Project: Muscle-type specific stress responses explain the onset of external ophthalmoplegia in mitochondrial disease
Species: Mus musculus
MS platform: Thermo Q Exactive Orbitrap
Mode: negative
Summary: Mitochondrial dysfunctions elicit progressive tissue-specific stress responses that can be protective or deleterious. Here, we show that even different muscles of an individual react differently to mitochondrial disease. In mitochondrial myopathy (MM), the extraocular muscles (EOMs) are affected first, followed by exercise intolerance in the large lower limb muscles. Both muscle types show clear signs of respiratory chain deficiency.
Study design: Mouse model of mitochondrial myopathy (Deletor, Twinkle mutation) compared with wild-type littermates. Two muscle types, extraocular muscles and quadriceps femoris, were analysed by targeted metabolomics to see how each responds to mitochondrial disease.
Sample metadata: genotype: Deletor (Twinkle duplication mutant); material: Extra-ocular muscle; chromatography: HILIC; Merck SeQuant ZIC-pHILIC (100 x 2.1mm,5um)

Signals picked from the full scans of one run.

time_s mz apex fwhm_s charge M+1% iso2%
16 60.988 1.1e6 14 - - -
22 169.098 4.3e5 18 - - -
30 75.009 1.9e5 18 - - -
30 87.045 1.6e5 12 - - -
32 89.025 4.6e6 45 - - -
34 60.999 1.3e6 10 - - -
34 199.170 2.2e5 20 - - -
37 86.025 1.9e5 18 - - -
38 90.028 1.9e5 7 - - -
39 91.022 1.1e6 93 - - -
44 129.092 2.4e5 12 - - -
44 93.035 2.1e5 14 - - -
45 60.981 4.3e6 8 - - -
52 169.098 3.3e5 85 - - -
56 89.025 4.3e6 17 - - -
56 87.045 1.9e5 11 - - -
58 61.006 1.5e6 5 - - -
58 171.139 2.3e5 27 - - -
58 115.040 2.1e5 39 - - -
59 213.078 2.2e5 21 - - -
61 154.087 2.7e5 11 - - -
61 90.028 2.3e5 14 - - -
61 199.170 1.5e5 10 - - -
62 60.021 3.2e5 45 - - -
62 102.056 2.4e5 37 - - -
68 96.970 2.2e5 16 - - -
69 241.217 2.1e5 11 - - -
70 72.009 2.0e5 10 - - -
73 60.980 5.1e6 6 - - -
75 61.006 5.1e6 7 - - -
76 89.025 4.4e6 23 - - -
76 213.078 2.8e5 23 - - -
77 199.170 2.6e5 17 - - -
79 171.139 1.8e5 11 - - -
81 60.989 1.1e6 8 - - -
82 102.056 1.6e5 8 - - -
83 59.997 3.1e5 72 - - -
83 62.013 2.8e5 69 - - -
87 91.649 1.9e5 32 - - -
89 75.009 3.6e5 26 - - -
93 116.072 2.5e5 32 - - -
94 85.030 3.4e5 35 - - -
94 90.028 1.8e5 24 - - -
95 265.147 1.7e5 7 - - -
96 404.188 2.2e5 31 - - -
98 60.981 3.1e6 7 - - -
98 60.998 1.1e6 11 - - -
98 60.011 2.7e5 10 - - -
104 115.040 2.4e5 13 - - -
104 116.929 2.0e5 42 - - -
105 60.010 2.8e5 13 - - -
105 87.045 2.3e5 56 - - -
107 213.078 2.6e5 18 - - -
110 61.999 2.2e5 14 - - -
111 60.980 1.4e6 7 - - -
113 199.170 2.7e5 5 - - -
113 86.025 2.4e5 49 - - -
116 72.009 2.1e5 19 - - -
123 129.092 2.9e5 8 - - -
124 465.305 1.8e6 9 1 38 -
125 398.234 5.2e5 9 - - -
125 87.009 3.3e5 31 - - -
126 59.014 1.9e6 139 - - -
126 326.188 9.1e5 16 - - -
127 311.295 2.7e6 14 - - -
127 473.283 1.4e6 15 1 44 -
127 513.275 1.1e6 13 - - -
129 311.169 4.7e6 16 1 27 -
129 339.200 2.3e6 13 - - -
129 337.312 1.6e6 8 - - -
129 283.136 9.7e5 8 - - -
130 265.147 4.6e6 14 1 13 -
130 327.233 4.1e6 14 1 25 -
130 297.280 1.6e6 20 - - -
130 309.280 8.4e5 9 - - -
130 281.241 7.0e5 15 - - -
131 325.184 3.4e6 17 - - -
131 277.217 2.3e6 15 - - -
131 297.153 1.7e6 13 - - -
131 311.259 1.3e6 20 - - -
131 77.271 7.0e5 17 - - -
131 305.248 6.3e5 8 - - -
132 319.228 2.7e6 14 - - -
132 63.809 2.5e6 13 - - -
132 409.311 2.1e6 12 - - -
132 325.275 1.7e6 15 - - -
132 77.272 1.4e6 14 - - -
132 351.186 6.9e5 20 - - -
132 70.818 6.3e5 26 - - -
133 295.228 3.7e6 15 1 25 -
133 275.202 2.1e6 15 - - -
133 333.220 1.5e6 8 - - -
133 227.213 1.2e6 6 - - -
133 295.264 9.7e5 15 - - -
134 255.341 5.2e6 13 1 19 -
134 311.223 5.1e6 15 1 23 -
134 539.504 3.7e6 13 1 35 -
134 283.228 3.4e6 13 - - -
134 255.129 2.5e6 8 - - -
134 641.574 2.3e6 14 - - -
